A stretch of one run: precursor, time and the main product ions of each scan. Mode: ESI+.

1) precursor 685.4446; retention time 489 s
m/z          Int.
=========================
117.095      4
157.109      2
175.138      3
313.203      2
389.257      2
419.229      2
477.269      2
651.395      3
656.949      2
685.446      100

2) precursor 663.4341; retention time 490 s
m/z          Int.
=========================
103.045      2
117.096      7
175.137      4
375.197      2
607.385      2
634.427      2
634.927      2
660.439      2
661.442      2
663.432      100

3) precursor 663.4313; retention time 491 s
m/z          Int.
=========================
103.044      2
157.110      2
175.136      3
186.128      2
233.178      2
389.252      2
491.283      2
549.329      2
634.423      2
663.432      100

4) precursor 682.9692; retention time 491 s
m/z          Int.
=========================
117.095      89
175.135      37
186.131      27
233.173      28
389.249      21
447.297      35
477.270      21
678.953      23
679.464      100
679.952      33

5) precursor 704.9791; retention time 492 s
m/z          Int.
=========================
115.080      15
117.094      16
131.075      12
184.078      100
303.235      13
463.257      16
637.387      13
695.419      16
701.472      53
701.967      25

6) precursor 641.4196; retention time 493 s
m/z          Int.
=========================
99.085       4
117.097      6
131.077      4
175.138      5
419.266      3
605.903      5
612.907      3
641.418      100

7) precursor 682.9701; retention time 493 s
m/z          Int.
=========================
99.086       19
117.095      42
175.139      27
233.181      19
332.094      17
593.349      31
678.953      24
679.459      100
679.945      27
681.414      17

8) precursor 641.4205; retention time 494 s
m/z          Int.
=========================
117.095      6
389.218      5
447.263      3
447.294      3
505.304      3
563.344      3
612.416      3
612.919      5
621.383      3
641.418      100

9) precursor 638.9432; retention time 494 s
m/z          Int.
=========================
117.096      100
175.136      98
389.217      75
393.090      74
447.260      62
447.298      65
563.381      58
581.237      76
612.411      92
621.382      59

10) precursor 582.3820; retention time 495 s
m/z          Int.
=========================
389.259      15
397.370      12
447.291      9
505.339      8
582.381      100

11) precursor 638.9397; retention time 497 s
m/z          Int.
=========================
117.096      28
147.120      16
337.026      26
393.090      35
525.178      28
581.246      100
582.248      26
612.413      19
635.424      17
637.306      45

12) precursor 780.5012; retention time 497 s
m/z          Int.
=========================
117.097      10
175.138      5
186.128      6
233.179      9
377.176      3
447.304      4
505.333      3
667.388      5
778.875      7
780.505      100

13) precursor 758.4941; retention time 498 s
m/z          Int.
=========================
99.086       3
103.044      4
115.079      3
117.096      9
157.107      3
158.078      4
175.138      9
186.129      4
447.300      4
758.493      100

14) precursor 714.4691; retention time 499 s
m/z          Int.
=========================
117.096      7
175.136      3
233.177      3
313.202      3
331.210      3
447.299      6
477.271      3
651.393      3
709.423      2
714.467      100

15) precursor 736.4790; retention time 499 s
m/z          Int.
=========================
103.045      5
117.096      5
175.136      6
186.129      4
233.177      5
313.202      3
389.252      5
447.298      3
695.429      3
736.479      100

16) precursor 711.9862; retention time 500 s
m/z          Int.
=========================
99.085       49
117.094      80
175.136      100
233.179      57
389.253      33
447.295      32
477.269      41
593.356      43
708.475      54
709.439      45

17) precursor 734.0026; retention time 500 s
m/z          Int.
=========================
99.086       39
115.082      29
117.096      100
157.106      28
175.136      64
233.180      43
389.250      30
505.337      34
695.419      30
730.493      47

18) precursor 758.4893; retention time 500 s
m/z          Int.
=========================
115.079      4
117.096      17
175.137      7
186.130      6
233.181      4
313.197      3
389.255      5
447.295      6
505.335      4
758.494      100

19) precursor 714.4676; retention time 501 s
m/z          Int.
=========================
99.086       3
103.044      3
117.095      5
157.107      2
175.138      4
233.178      2
389.254      3
593.346      3
651.397      2
714.466      100

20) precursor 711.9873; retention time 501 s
m/z          Int.
=========================
99.086       42
103.045      64
115.079      62
117.096      100
175.139      50
233.179      50
389.251      42
419.225      69
708.978      43
709.429      50

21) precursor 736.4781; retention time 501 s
m/z          Int.
=========================
117.095      12
157.107      4
157.125      4
175.138      8
389.251      5
447.290      6
521.298      4
637.378      4
695.418      4
736.480      100

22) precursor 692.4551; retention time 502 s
m/z          Int.
=========================
103.045      3
117.096      7
157.106      2
157.127      3
175.135      3
186.126      3
389.254      2
447.296      3
549.320      2
692.453      100

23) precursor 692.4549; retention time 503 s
m/z          Int.
=========================
99.084       3
103.044      3
117.096      5
175.140      3
389.257      3
433.245      2
549.324      4
607.364      4
665.411      3
692.453      100

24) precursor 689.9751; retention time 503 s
m/z          Int.
=========================
103.043      52
117.097      100
175.138      67
186.129      49
375.199      49
389.255      49
491.279      50
663.945      48
665.410      48
686.464      64

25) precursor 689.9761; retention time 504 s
m/z          Int.
=========================
87.050       53
117.095      56
133.091      34
157.124      34
175.137      53
186.126      34
317.163      35
433.242      35
686.467      100
686.963      45

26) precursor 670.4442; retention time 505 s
m/z          Int.
=========================
117.095      9
175.136      4
233.177      3
389.255      4
447.270      3
447.303      3
563.333      3
641.441      4
667.448      3
670.441      100

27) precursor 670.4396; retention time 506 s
m/z          Int.
=========================
117.096      4
175.137      5
255.155      2
389.220      2
389.256      3
447.265      4
505.308      3
641.439      4
641.937      3
670.441      100

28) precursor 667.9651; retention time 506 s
m/z          Int.
=========================
117.097      95
157.126      46
389.214      49
447.288      53
641.437      49
641.940      69
664.758      100
665.092      89
665.439      96
665.774      64

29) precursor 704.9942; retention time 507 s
m/z          Int.
=========================
117.098      30
131.075      23
175.140      17
184.077      100
379.820      19
447.280      15
649.881      13
651.410      18
670.437      16
703.451      43

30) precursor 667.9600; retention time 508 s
m/z          Int.
=========================
117.095      44
389.221      32
447.294      45
563.341      40
641.434      34
641.937      34
664.455      43
664.768      100
665.099      72
665.436      67

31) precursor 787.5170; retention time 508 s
m/z          Int.
=========================
87.050       5
117.096      8
157.112      5
175.136      7
186.127      3
233.178      5
389.247      5
565.327      3
681.403      3
787.513      100

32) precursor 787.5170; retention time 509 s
m/z          Int.
=========================
87.051       4
99.085       5
117.096      9
175.137      8
186.130      5
233.179      5
389.252      4
681.409      4
739.447      4
787.513      100

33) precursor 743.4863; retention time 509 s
m/z          Int.
=========================
117.095      10
157.126      6
175.137      10
215.150      4
233.178      4
389.255      5
535.317      5
651.395      5
737.504      4
743.488      100

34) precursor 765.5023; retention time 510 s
m/z          Int.
=========================
117.095      9
157.109      4
175.137      4
186.127      4
233.179      4
347.171      3
389.257      4
447.293      4
753.455      4
765.501      100

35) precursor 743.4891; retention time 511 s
m/z          Int.
=========================
99.085       4
103.044      3
115.080      3
117.096      7
175.138      5
186.128      3
233.177      3
593.352      3
709.438      4
743.487      100

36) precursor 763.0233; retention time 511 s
m/z          Int.
=========================
87.050       33
115.079      44
117.095      100
175.136      84
186.128      42
233.178      56
389.251      44
447.292      55
759.505      64
759.845      32

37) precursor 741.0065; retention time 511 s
m/z          Int.
=========================
99.086       34
108.090      30
117.095      83
175.136      100
233.180      31
313.201      33
389.258      35
447.292      36
621.420      39
737.499      37

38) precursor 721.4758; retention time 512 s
m/z          Int.
=========================
103.043      3
117.096      7
157.128      3
175.135      6
233.177      4
389.253      4
447.291      3
549.323      3
692.477      3
721.475      100

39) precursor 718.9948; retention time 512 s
m/z          Int.
=========================
117.096      100
157.107      31
157.126      42
175.137      86
186.124      34
233.179      48
375.196      35
389.258      36
491.291      41
715.466      44

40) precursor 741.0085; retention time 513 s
m/z          Int.
=========================
117.094      58
157.126      48
175.138      72
186.128      63
233.178      76
438.792      51
467.312      43
505.335      50
563.383      59
737.500      100

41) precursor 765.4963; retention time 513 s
m/z          Int.
=========================
108.091      4
117.095      9
157.108      4
175.138      11
186.129      7
389.254      4
447.302      4
637.389      4
753.468      4
765.499      100

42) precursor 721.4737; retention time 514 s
m/z          Int.
=========================
99.085       3
103.042      3
117.096      7
157.108      3
175.138      5
375.201      2
389.254      4
447.291      4
491.283      2
721.473      100

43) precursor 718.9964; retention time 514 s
m/z          Int.
=========================
99.084       32
103.044      31
115.080      30
117.095      100
175.137      72
233.178      31
331.215      30
389.256      27
491.286      28
665.409      37

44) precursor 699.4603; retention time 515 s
m/z          Int.
=========================
99.086       6
117.095      5
175.136      6
447.267      4
447.298      3
505.300      4
621.386      3
670.460      4
696.216      3
699.459      100

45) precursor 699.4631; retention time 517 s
m/z          Int.
=========================
87.049       3
117.059      4
117.095      8
389.245      3
447.255      3
505.309      4
670.454      4
679.424      4
697.423      3
699.459      100

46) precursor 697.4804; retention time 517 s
m/z          Int.
=========================
99.085       48
115.080      39
117.095      100
157.107      48
157.126      38
175.135      58
233.178      41
389.254      58
447.258      38
505.329      51

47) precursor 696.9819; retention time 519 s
m/z          Int.
=========================
115.081      51
117.060      48
117.095      100
175.137      68
389.213      46
389.251      50
447.292      57
621.378      64
670.461      57
670.963      46

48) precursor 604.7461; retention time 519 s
m/z          Int.
=========================
117.092      58
133.089      48
175.138      78
389.257      67
437.235      67
447.292      90
462.280      66
549.341      59
553.319      69
601.397      100

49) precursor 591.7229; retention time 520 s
m/z          Int.
=========================
115.080      6
175.136      10
313.200      6
331.215      7
389.254      12
393.216      6
447.296      11
505.339      8
563.386      6
591.724      100

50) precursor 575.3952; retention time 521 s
m/z          Int.
=========================
117.097      94
133.089      34
144.085      31
233.179      39
331.211      59
389.253      100
447.298      48
505.338      65
563.380      55
573.367      44

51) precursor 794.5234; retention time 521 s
m/z          Int.
=========================
99.085       6
117.096      10
157.127      4
175.137      6
186.130      6
233.182      4
389.254      5
447.295      5
695.420      5
794.519      100

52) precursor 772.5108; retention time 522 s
m/z          Int.
=========================
99.086       5
117.095      9
175.137      9
186.128      4
233.176      4
389.254      6
447.293      5
621.414      3
767.481      4
772.509      100

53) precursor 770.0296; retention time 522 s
m/z          Int.
=========================
108.090      37
117.094      89
157.125      35
175.137      100
233.178      39
389.253      32
535.304      33
593.354      30
709.445      43
767.479      36

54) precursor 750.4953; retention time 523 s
m/z          Int.
=========================
117.095      8
175.137      7
389.252      4
433.249      4
505.335      4
723.446      4
747.492      8
747.821      11
748.149      7
750.495      100

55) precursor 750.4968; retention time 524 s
m/z          Int.
=========================
117.095      6
175.137      9
186.127      4
233.176      4
389.253      4
665.409      5
747.491      8
747.819      7
748.157      5
750.496      100

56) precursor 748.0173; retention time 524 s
m/z          Int.
=========================
103.043      13
117.095      26
175.139      25
505.339      13
665.408      14
744.851      86
745.179      100
745.514      91
745.848      37
746.175      15

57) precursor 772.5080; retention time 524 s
m/z          Int.
=========================
108.091      5
117.095      11
157.128      6
175.136      9
233.177      6
389.255      6
447.294      7
621.422      4
709.432      4
772.507      100

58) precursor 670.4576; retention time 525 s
m/z          Int.
=========================
117.096      6
175.139      6
233.178      2
331.209      2
389.250      6
447.296      7
505.336      5
563.382      5
621.427      3
670.458      100

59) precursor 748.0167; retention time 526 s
m/z          Int.
=========================
117.098      18
175.138      16
186.124      12
744.510      23
744.851      83
745.012      14
745.184      100
745.518      62
745.850      31
746.183      16

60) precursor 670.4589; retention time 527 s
m/z          Int.
=========================
117.095      7
175.138      5
186.128      2
313.202      2
389.254      5
447.294      8
505.334      6
563.378      4
621.421      3
670.459      100

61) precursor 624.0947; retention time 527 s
m/z          Int.
=========================
99.084       26
115.079      26
117.098      19
175.136      23
389.254      21
437.234      19
447.293      18
611.364      25
621.415      20
622.029      100

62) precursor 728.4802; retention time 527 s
m/z          Int.
=========================
117.060      4
117.097      9
157.110      4
175.136      4
233.178      5
389.248      4
447.286      5
505.300      3
703.795      4
728.481      100

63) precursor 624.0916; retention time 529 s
m/z          Int.
=========================
117.095      88
133.090      33
175.135      24
389.253      44
437.238      27
447.297      55
505.338      22
621.383      23
621.420      27
622.031      100

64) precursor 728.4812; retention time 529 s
m/z          Int.
=========================
99.087       3
115.079      3
117.096      10
175.136      6
233.177      3
389.253      6
447.257      5
505.331      3
621.384      3
728.481      100

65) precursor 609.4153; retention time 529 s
m/z          Int.
=========================
117.095      68
175.135      46
389.252      100
393.209      74
447.298      71
505.332      86
509.299      41
563.382      54
567.333      39
606.392      49

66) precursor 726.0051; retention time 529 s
m/z          Int.
=========================
99.086       45
115.080      66
117.097      100
157.125      61
175.138      83
233.177      51
331.216      51
389.255      49
505.305      57
722.503      45

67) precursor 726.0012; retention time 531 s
m/z          Int.
=========================
99.085       38
115.079      40
117.059      37
117.095      93
175.137      100
233.177      69
389.255      46
505.338      48
563.347      39
722.490      60

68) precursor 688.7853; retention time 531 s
m/z          Int.
=========================
89.065       12
117.097      11
133.089      23
177.118      13
447.292      11
505.344      10
634.428      10
685.461      10
687.076      10
688.784      100

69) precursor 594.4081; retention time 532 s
m/z          Int.
=========================
117.097      78
175.137      69
313.203      44
331.207      44
349.186      52
389.253      59
447.292      100
505.335      59
563.367      52
591.053      46

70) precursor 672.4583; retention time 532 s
m/z          Int.
=========================
117.095      9
133.090      12
175.138      7
505.336      4
615.085      4
669.443      31
669.952      17
670.457      100

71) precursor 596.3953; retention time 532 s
m/z          Int.
=========================
117.096      15
133.088      9
175.138      9
349.188      9
389.251      18
447.289      12
505.333      10
563.375      12
581.356      7
596.395      100

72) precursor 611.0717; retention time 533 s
m/z          Int.
=========================
87.049       7
117.094      12
157.129      7
175.136      8
313.202      9
389.254      11
447.294      10
505.336      7
563.382      7
611.070      100

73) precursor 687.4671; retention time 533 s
m/z          Int.
=========================
99.085       61
117.096      100
133.092      56
175.137      59
389.251      95
563.380      54
629.413      53
684.958      53
685.211      67
685.412      53

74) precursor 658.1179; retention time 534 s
m/z          Int.
=========================
99.085       71
115.078      61
117.097      100
133.090      98
221.140      49
313.201      52
389.255      83
447.296      76
621.414      51
653.409      49

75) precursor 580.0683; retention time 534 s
m/z          Int.
=========================
87.049       100
117.097      43
175.138      48
177.117      35
299.142      41
305.162      37
389.252      52
421.247      33
447.293      70
563.385      33

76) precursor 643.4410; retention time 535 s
m/z          Int.
=========================
87.049       48
89.065       64
117.095      100
133.090      78
175.137      96
177.116      64
389.255      46
447.294      52
505.332      53
640.416      83

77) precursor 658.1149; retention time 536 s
m/z          Int.
=========================
115.081      71
117.096      98
157.127      64
175.136      68
233.177      58
389.252      63
447.290      100
505.331      65
563.375      76
621.418      57

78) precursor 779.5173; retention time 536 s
m/z          Int.
=========================
99.085       5
117.096      10
175.137      8
186.126      6
233.179      7
389.252      5
447.297      8
505.334      7
563.377      5
779.517      100

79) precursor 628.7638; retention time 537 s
m/z          Int.
=========================
117.094      57
175.136      86
177.115      54
233.174      68
447.293      56
505.337      57
563.374      60
621.416      57
625.405      61
625.749      100

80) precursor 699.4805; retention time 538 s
m/z          Int.
=========================
117.095      7
175.138      5
186.128      4
389.253      8
447.294      7
505.337      6
563.380      6
621.419      4
696.469      4
699.479      100

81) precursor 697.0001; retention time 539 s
m/z          Int.
=========================
117.096      100
175.137      93
233.179      65
389.255      70
447.295      66
505.332      46
563.378      51
679.463      46
693.784      74
694.126      51

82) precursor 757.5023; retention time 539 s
m/z          Int.
=========================
117.096      11
157.127      6
175.136      9
186.128      6
233.180      6
389.250      6
447.297      7
505.332      8
679.448      6
757.504      100

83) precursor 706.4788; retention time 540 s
m/z          Int.
=========================
89.065       36
99.085       29
117.095      64
133.091      69
157.125      28
175.135      61
184.077      41
670.462      28
704.133      28
706.468      100

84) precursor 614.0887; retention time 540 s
m/z          Int.
=========================
117.096      39
175.137      22
233.179      22
355.074      22
447.296      35
505.329      24
563.373      24
611.390      100
611.891      94
612.389      35

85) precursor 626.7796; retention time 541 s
m/z          Int.
=========================
117.095      21
223.068      73
225.048      33
285.012      41
299.065      69
355.072      100
356.074      32
359.030      38
371.104      30
505.338      22

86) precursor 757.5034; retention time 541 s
m/z          Int.
=========================
99.086       8
117.096      17
175.136      15
186.128      6
233.178      8
389.254      8
447.292      10
505.332      10
563.378      7
757.505      100

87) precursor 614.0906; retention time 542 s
m/z          Int.
=========================
117.095      39
133.090      35
175.138      37
389.251      49
447.294      65
505.340      35
563.366      40
611.393      93
611.891      100
612.388      38

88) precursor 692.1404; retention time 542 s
m/z          Int.
=========================
99.086       51
115.082      51
117.095      100
133.091      74
175.137      61
233.177      50
447.293      71
621.417      54
689.119      55
689.452      62

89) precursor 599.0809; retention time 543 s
m/z          Int.
=========================
115.080      58
117.095      89
133.089      77
175.135      93
313.202      55
389.254      100
447.296      94
505.340      88
595.370      56
596.062      73

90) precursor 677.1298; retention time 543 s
m/z          Int.
=========================
99.085       56
115.082      42
117.096      100
133.089      71
175.137      85
177.113      45
389.243      46
674.104      44
674.206      42
674.449      53

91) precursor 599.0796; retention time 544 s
m/z          Int.
=========================
117.096      100
133.090      54
157.105      44
175.139      63
363.201      44
389.256      83
447.297      80
505.336      78
595.372      52
596.060      45

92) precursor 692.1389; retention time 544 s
m/z          Int.
=========================
99.085       62
115.079      40
117.096      100
133.091      68
177.119      48
233.179      73
389.252      60
447.292      55
505.337      52
563.383      46

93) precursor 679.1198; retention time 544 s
m/z          Int.
=========================
99.084       7
117.096      9
133.091      8
175.137      16
177.116      7
447.292      7
579.372      8
637.417      8
677.403      11
679.116      100

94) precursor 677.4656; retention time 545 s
m/z          Int.
=========================
99.085       41
115.081      44
117.096      100
133.090      76
157.127      38
175.137      60
177.118      43
233.180      41
447.292      44
563.377      40

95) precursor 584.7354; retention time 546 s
m/z          Int.
=========================
117.095      79
175.137      40
233.180      55
299.141      50
389.252      96
447.296      79
505.334      76
563.381      43
582.369      100
582.878      56

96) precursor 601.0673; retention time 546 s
m/z          Int.
=========================
117.095      11
389.253      19
421.243      10
447.295      13
483.310      10
505.340      10
537.315      9
563.378      14
595.364      9
601.065      100

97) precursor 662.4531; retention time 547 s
m/z          Int.
=========================
87.049       54
117.097      100
157.125      45
175.138      62
389.250      50
447.295      63
505.334      46
659.441      68
659.695      39
659.946      57

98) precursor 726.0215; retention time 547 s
m/z          Int.
=========================
117.095      100
175.137      84
233.178      52
389.253      61
447.293      65
505.334      57
563.379      51
722.803      66
723.138      74
723.473      49

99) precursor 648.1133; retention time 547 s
m/z          Int.
=========================
87.051       52
89.066       52
117.097      96
133.090      93
175.136      100
447.294      50
623.412      62
644.747      64
645.089      96
645.427      68

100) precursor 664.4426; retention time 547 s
m/z          Int.
=========================
117.095      11
133.091      10
157.126      5
175.137      7
389.249      8
447.293      10
505.331      11
549.355      5
563.372      7
664.437      100

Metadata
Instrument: impact
Preparation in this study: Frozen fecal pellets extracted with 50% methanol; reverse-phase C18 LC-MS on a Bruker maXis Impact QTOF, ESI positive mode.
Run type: pooled QC
Method: LC-MS C18 positive ESI, maXis Impact
